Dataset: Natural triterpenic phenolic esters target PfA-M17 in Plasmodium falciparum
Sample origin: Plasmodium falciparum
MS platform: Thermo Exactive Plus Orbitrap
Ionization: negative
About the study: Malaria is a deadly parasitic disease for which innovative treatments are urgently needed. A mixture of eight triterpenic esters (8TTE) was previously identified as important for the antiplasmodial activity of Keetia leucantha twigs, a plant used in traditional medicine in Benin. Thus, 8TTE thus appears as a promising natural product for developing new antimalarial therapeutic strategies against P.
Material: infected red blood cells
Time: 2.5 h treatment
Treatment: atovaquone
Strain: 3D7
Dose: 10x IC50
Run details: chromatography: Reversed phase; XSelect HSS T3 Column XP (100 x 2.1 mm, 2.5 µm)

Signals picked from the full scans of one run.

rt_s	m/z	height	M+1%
1160	583.469	8.9e5	-
1160	253.168	7.4e5	-
1160	497.396	6.1e5	-
1161	319.187	3.4e6	8
1161	582.449	3.0e6	39
1161	401.338	2.7e6	-
1161	269.187	2.3e6	16
1161	567.474	1.7e6	39
1161	400.234	1.5e6	24
1161	567.438	1.5e6	30
1161	329.209	7.7e5	-
1161	611.428	6.5e5	-
1161	395.328	5.9e5	-
1161	316.249	2.4e6	21
1161	537.391	1.8e6	33
1161	442.317	1.4e6	25
1161	293.224	7.9e5	-
1161	318.209	7.3e5	-
1161	561.391	7.1e5	-
1161	302.234	6.8e5	-
1161	551.407	5.8e5	-
1161	348.200	5.2e5	-
1161	386.218	5.2e5	-
1162	543.402	6.5e5	-
1162	413.338	6.2e5	-
1162	559.375	1.6e6	39
1162	311.198	8.6e5	-
1162	389.258	7.7e5	-
1162	350.281	6.9e5	-
1162	331.260	5.5e5	-
1163	266.213	3.4e6	16
1163	524.407	1.2e6	30
1163	302.189	8.4e5	-
1164	317.200	3.2e6	17
1164	327.229	2.5e6	18
1164	425.266	1.8e6	22
1164	328.249	1.8e6	22
1164	388.271	9.4e5	-
1164	583.433	9.2e5	32
1164	336.255	9.1e5	-
